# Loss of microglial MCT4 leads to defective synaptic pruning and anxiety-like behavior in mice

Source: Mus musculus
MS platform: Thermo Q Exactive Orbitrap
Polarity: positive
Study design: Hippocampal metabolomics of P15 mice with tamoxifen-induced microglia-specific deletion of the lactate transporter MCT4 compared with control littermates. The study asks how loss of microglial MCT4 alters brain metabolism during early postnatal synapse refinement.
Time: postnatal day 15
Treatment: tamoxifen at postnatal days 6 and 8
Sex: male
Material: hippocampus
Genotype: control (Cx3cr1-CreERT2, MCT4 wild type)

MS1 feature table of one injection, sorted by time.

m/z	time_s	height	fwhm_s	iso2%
143.959	67	3.2e4	3	-
209.015	67	2.9e4	3	-
184.990	67	4.9e4	21	-
144.066	67	4.4e4	8	-
82.019	67	3.5e4	5	-
143.107	67	3.2e4	4	-
122.097	68	4.7e4	4	-
77.001	68	4.7e4	3	-
116.962	68	2.6e5	54	-
207.985	68	1.7e5	40	-
110.016	68	1.7e5	6	-
70.514	68	5.4e4	31	-
241.216	68	5.0e4	43	-
182.996	68	4.3e4	15	-
280.962	68	3.7e4	3	-
212.001	68	3.7e4	6	-
90.008	68	2.1e5	2	-
172.019	68	8.3e4	43	-
187.127	68	3.9e4	28	-
154.985	69	1.4e5	6	-
142.978	69	3.6e4	10	-
100.024	69	2.8e4	2	-
113.960	69	1.1e5	3	-
112.520	69	4.6e4	9	-
103.054	69	4.5e4	11	-
167.977	69	2.9e4	4	-
113.969	70	9.5e4	4	-
150.128	70	5.7e4	7	-
118.065	70	4.7e4	3	-
197.020	70	4.2e4	3	-
153.139	70	1.7e5	7	-
164.930	70	1.3e5	10	-
288.922	70	1.1e5	24	-
180.045	70	7.6e4	10	-
296.971	70	5.8e4	9	-
181.029	70	5.6e4	10	-
144.043	70	5.6e4	20	-
219.988	70	3.8e4	5	-
277.965	70	5.8e4	11	-
380.887	70	5.3e4	16	-
137.096	70	4.4e4	42	-
127.050	70	4.3e4	10	-
199.030	71	1.8e5	23	-
152.947	71	1.5e5	31	-
123.049	71	1.4e5	9	-
120.966	71	4.8e4	4	-
90.977	71	4.5e5	8	-
209.946	71	3.4e5	11	-
208.039	71	2.6e5	10	-
193.974	71	2.4e5	10	-
182.978	71	9.9e4	12	-
282.905	71	6.3e4	9	-
119.037	71	4.6e4	11	-
315.942	71	4.2e4	5	-
168.010	71	3.8e4	7	-
164.067	71	3.6e4	5	-
401.874	71	3.3e4	4	-
332.933	71	3.2e4	3	-
138.495	71	2.7e5	13	-
110.016	71	2.0e5	8	-
154.984	71	1.6e5	5	-
261.917	71	1.6e5	10	-
195.123	71	9.3e4	5	-
226.951	71	9.1e4	8	-
366.865	71	8.1e4	30	-
323.888	71	7.7e4	8	-
131.534	71	6.8e4	18	-
417.847	71	6.1e4	22	-
210.933	71	5.9e4	22	-
107.517	71	5.5e4	22	-
197.993	71	5.5e4	26	-
137.000	71	4.5e4	17	-
179.991	71	4.2e4	9	-
173.030	71	3.7e4	2	-
149.060	71	3.7e4	7	-
194.022	71	3.7e4	2	-
153.011	71	3.5e4	6	-
227.128	71	3.4e4	7	-
140.002	71	3.4e4	4	-
143.959	71	3.3e4	4	-
140.991	71	3.0e4	3	-
196.017	72	4.9e5	9	-
148.019	72	3.9e5	46	-
68.993	72	3.4e5	50	-
312.943	72	3.2e5	10	-
123.040	72	2.8e5	10	-
197.001	72	2.7e5	11	-
90.009	72	2.6e5	11	-
220.935	72	2.2e5	10	-
110.024	72	2.2e5	10	-
171.035	72	2.0e5	20	-
151.036	72	2.0e5	54	-
154.997	72	1.9e5	10	-
185.024	72	1.7e5	11	-
154.985	72	1.4e5	3	-
247.943	72	1.4e5	29	-
255.944	72	1.3e5	10	-
339.904	72	1.2e5	9	-
103.032	72	1.1e5	16	-
217.105	72	9.3e4	4	-
245.945	72	8.5e4	9	-
174.999	72	8.4e4	6	-
145.035	72	8.3e4	23	-
163.491	72	7.7e4	11	-
181.993	72	7.6e4	24	-
180.471	72	6.6e4	7	-
190.993	72	6.6e4	13	-
252.944	72	6.3e4	48	-
94.547	72	6.3e4	9	-
260.011	72	6.1e4	10	-
231.084	72	5.6e4	6	-
181.015	72	4.9e4	16	-
300.920	72	4.6e4	5	-
169.998	72	4.3e4	29	-
182.962	72	4.2e4	5	-
264.990	72	4.1e4	3	-
111.537	72	4.0e4	5	-
269.921	72	4.0e4	7	-
122.097	72	3.8e4	3	-
110.027	72	3.7e4	9	-
139.999	72	3.6e4	4	-
327.881	72	3.6e4	6	-
124.087	72	3.4e4	8	-
141.965	72	3.3e4	11	-
310.860	72	3.3e4	3	-
141.051	72	3.3e4	12	-
350.892	72	3.0e4	4	-
111.985	72	3.0e5	43	-
102.533	72	2.1e5	18	-
367.150	72	1.9e5	6	-
96.961	72	1.6e5	43	-
238.928	72	1.1e5	45	-
183.986	72	1.0e5	6	-
162.998	72	8.5e4	45	-
213.983	72	8.3e4	7	-
199.015	72	7.1e4	9	-
329.918	72	4.7e4	15	-
190.979	72	4.3e4	9	-
125.038	72	3.5e4	5	-
150.015	72	3.3e4	3	-
266.011	72	3.3e4	6	-
154.996	72	1.1e5	8	-
242.873	72	4.6e4	37	-
608.089	72	3.8e4	7	-
104.532	72	3.7e4	4	-
82.022	73	1.7e5	41	-
101.528	73	7.1e4	50	-
154.967	73	4.7e4	49	-
198.001	73	1.2e5	38	-
204.919	73	3.7e4	12	-
188.458	73	7.6e4	11	-
119.025	73	5.0e4	13	-
112.520	73	4.2e4	6	-
299.913	73	3.9e4	14	-
326.874	73	3.8e4	3	-
118.065	73	3.6e4	5	-
126.972	74	1.7e5	54	-
127.967	74	6.2e4	22	-
190.988	74	5.4e4	7	-
183.982	74	4.3e4	11	-
164.008	74	4.0e4	3	-
249.970	74	4.0e4	8	-
189.980	74	3.5e4	3	-
110.016	74	1.8e5	6	-
154.486	74	6.7e4	12	-
97.040	74	4.1e4	23	-
130.509	75	1.5e5	10	-
111.023	75	6.6e4	4	-
90.523	75	6.6e4	20	-
101.509	75	4.4e4	8	-
100.039	75	3.6e4	20	-
131.082	75	3.5e4	9	-
143.107	75	3.5e4	3	-
72.045	75	3.2e4	3	-
120.966	75	3.1e4	1	-
167.977	75	2.5e4	4	-
92.522	76	2.3e5	58	-
83.536	76	5.0e4	32	-
142.978	76	3.4e4	4	-
208.944	76	2.8e4	2	-
73.532	76	5.4e4	16	-
183.986	76	9.0e4	6	-
303.058	76	3.0e4	4	-
106.029	76	2.8e4	3	-
121.101	77	5.1e4	34	-
130.967	78	2.8e5	41	-
84.081	78	6.9e4	57	-
154.942	78	4.4e4	15	-
111.023	78	4.2e4	5	-
89.071	78	3.3e4	4	-
150.014	78	3.1e4	2	-
179.991	78	2.8e4	5	-
111.081	78	2.4e4	2	-
100.033	78	1.7e5	50	-
182.978	78	9.4e4	12	-
296.971	78	4.3e4	3	-
391.284	78	4.2e4	16	-
273.955	78	3.1e4	3	-
84.056	78	1.5e5	70	-
204.967	78	7.3e4	27	-
288.942	78	4.2e4	12	-
213.979	78	3.3e4	5	-
386.047	78	3.3e4	2	-
195.100	78	2.8e4	3	-
242.983	78	2.6e4	3	-
116.002	79	4.6e5	52	-
148.977	79	3.7e5	31	-
159.962	79	6.0e4	31	-
120.966	79	5.1e4	18	-
123.965	79	4.3e4	9	-
199.133	79	3.8e4	2	-
143.981	79	3.1e4	5	-
152.057	79	2.8e4	7	-
106.992	79	2.7e4	3	-
197.154	79	3.8e4	9	-
77.001	79	3.7e4	6	-
185.154	79	3.2e4	5	-
104.523	80	7.0e4	49	-
102.038	80	6.7e4	11	-
141.965	80	4.1e4	5	-
135.946	80	3.4e4	9	-
138.986	80	3.1e4	2	-
101.060	81	8.4e4	64	-
88.525	81	4.4e4	9	-
113.036	81	4.3e4	3	-
211.169	81	3.2e4	4	-
240.032	81	2.8e4	3	-
118.968	81	6.8e4	26	-
136.953	81	5.2e4	22	-
125.961	81	4.3e4	22	-
83.038	81	3.7e4	18	-
115.964	82	2.5e5	39	-
120.981	82	2.4e5	13	-
90.948	82	2.1e5	28	-
108.958	82	1.9e5	23	-
210.128	82	1.2e5	71	-
154.984	82	1.0e5	9	-
146.962	82	9.1e4	35	-
116.972	82	7.3e4	26	-
128.020	82	6.9e4	19	-
339.861	82	6.7e4	21	-
117.970	82	5.5e4	49	-
77.001	82	4.3e4	7	-
227.128	82	4.2e4	17	-
199.169	82	4.1e4	28	-
287.980	82	3.9e4	12	-
112.956	82	3.8e4	3	-
386.047	82	3.6e4	3	-
187.133	82	3.2e4	5	-
448.979	82	3.1e4	4	-
225.132	82	3.0e4	7	-
350.892	82	2.9e4	2	-
75.055	82	2.4e5	70	-
298.877	82	1.9e5	25	-
99.044	82	1.4e5	56	-
144.957	82	1.2e5	46	-
307.083	82	9.8e4	8	-
162.008	82	9.4e4	19	-
139.048	82	6.3e4	19	-
172.953	82	5.7e4	15	-
115.980	82	4.9e4	32	-
190.988	82	4.0e4	8	-
112.520	82	3.9e4	3	-
212.001	82	3.4e4	7	-
303.058	82	3.2e4	3	-
142.978	82	3.2e4	3	-
118.065	82	2.6e4	3	-
260.924	82	4.0e4	19	-
290.887	82	4.0e4	18	-
259.894	82	3.8e4	3	-
93.015	82	3.8e4	10	-
135.970	82	3.8e4	9	-
195.099	82	3.6e4	3	-
380.887	82	3.0e4	4	-
167.977	82	2.8e4	2	-
125.972	82	2.7e4	3	-
232.928	83	4.2e4	21	-
102.970	83	3.6e5	14	-
84.960	83	2.9e5	49	-
111.023	83	4.2e4	4	-
183.138	83	4.1e4	30	-
100.024	83	4.1e4	26	-
106.029	83	3.8e4	3	-
149.060	83	3.2e4	4	-
87.055	83	2.9e4	2	-
200.972	83	2.7e5	53	-
248.901	83	1.2e5	25	-
289.927	83	1.0e5	30	-
121.966	83	7.9e4	33	-
187.964	83	4.0e4	13	-
102.128	83	3.3e4	3	-
299.913	83	3.1e4	5	-
264.873	84	2.8e4	3	-
214.917	84	3.0e4	2	-
83.086	84	2.8e4	3	-
79.520	84	1.0e5	13	-
215.016	85	4.4e4	13	-
150.014	85	3.0e4	5	-
91.524	85	7.7e4	32	-
382.837	85	7.1e4	22	-
269.921	85	4.2e4	13	-
103.037	85	4.0e4	13	-
229.975	85	3.9e4	13	-
145.990	85	3.6e4	13	-
182.962	85	3.5e4	4	-
434.852	85	3.0e4	3	-
428.028	85	2.7e4	2	-
100.513	85	6.5e4	19	-
269.284	85	4.6e4	26	-
117.935	85	4.0e4	8	-
112.520	85	3.6e4	6	-
99.055	86	9.7e4	59	-
161.970	86	5.8e4	25	-
141.965	86	4.8e4	5	-
160.973	86	1.2e5	24	-
85.065	86	8.6e4	63	-
220.891	86	8.4e4	10	-
177.980	86	7.7e4	9	-
254.949	86	6.0e4	29	-
155.071	86	4.4e4	26	-
143.981	86	3.4e4	4	-
204.919	86	3.3e4	4	-
155.001	86	3.2e4	3	-
129.066	86	2.4e4	5	-
99.512	86	5.6e5	52	-
142.959	86	1.3e5	53	-
105.520	86	7.5e4	6	-
230.890	86	6.6e4	33	-
81.014	86	5.5e4	29	-
100.014	86	5.4e4	30	-
107.951	86	4.9e4	19	-
111.081	86	3.3e4	12	-
211.169	86	3.2e4	6	-
139.964	87	3.6e5	53	-
157.974	87	2.1e5	35	-
142.962	87	1.8e5	53	-
134.973	87	1.4e5	52	-
162.968	87	1.3e5	30	-
118.943	87	9.9e4	24	-
129.091	87	4.2e4	12	-
131.969	87	3.7e4	12	-
168.010	87	3.3e4	3	-
170.958	87	6.2e4	40	-
111.023	87	5.2e4	2	-
159.102	87	3.6e4	4	-
151.076	87	2.7e4	2	-
154.984	87	1.1e5	5	-
113.036	87	3.7e4	2	-
100.967	88	3.4e4	2	-
138.986	88	2.6e4	2	-
90.008	88	1.6e5	4	-
73.065	88	1.4e5	53	-
108.518	88	6.5e4	6	-
72.045	88	3.7e4	11	-
393.018	88	2.7e4	3	-
141.953	88	5.3e4	43	-
143.959	88	4.2e4	27	-
138.055	88	3.0e4	10	-
110.016	89	1.4e5	3	-
154.984	89	1.3e5	5	-
182.977	89	1.1e5	17	-
190.979	89	6.1e4	8	-
110.025	89	5.6e4	7	-
111.023	89	5.3e4	3	-
113.969	89	5.1e4	17	-
288.891	89	3.9e4	14	-
115.029	89	3.9e4	6	-
122.097	89	3.9e4	8	-
98.995	89	3.6e4	4	-
140.002	89	3.1e4	4	-
125.972	89	3.0e4	2	-
318.887	89	2.9e4	3	-
150.014	89	2.6e4	3	-
106.992	89	2.6e4	3	-
139.112	89	3.7e4	16	-
98.961	89	2.5e4	3	-
72.937	89	2.3e5	58	-
102.037	89	6.6e4	11	-
259.894	89	3.3e4	3	-
294.000	89	3.2e4	3	-
181.015	89	3.0e4	2	-
200.991	89	2.8e4	2	-
171.138	89	2.7e4	6	-
165.091	89	2.5e4	3	-
159.976	89	2.4e4	2	-
158.972	90	7.3e4	29	-
211.132	90	3.7e4	16	-
187.133	90	3.2e4	5	-
87.004	90	4.3e5	31	-
90.529	90	6.4e4	7	-
217.105	90	3.2e4	6	-
209.970	90	3.1e4	4	-
82.019	90	3.0e4	3	-
186.981	92	1.7e5	57	-
140.962	92	1.0e5	54	-
81.070	92	8.5e4	59	-
181.084	92	4.9e4	32	-
193.989	92	4.5e4	41	-
316.915	92	3.7e4	6	-
112.956	92	2.8e4	2	-
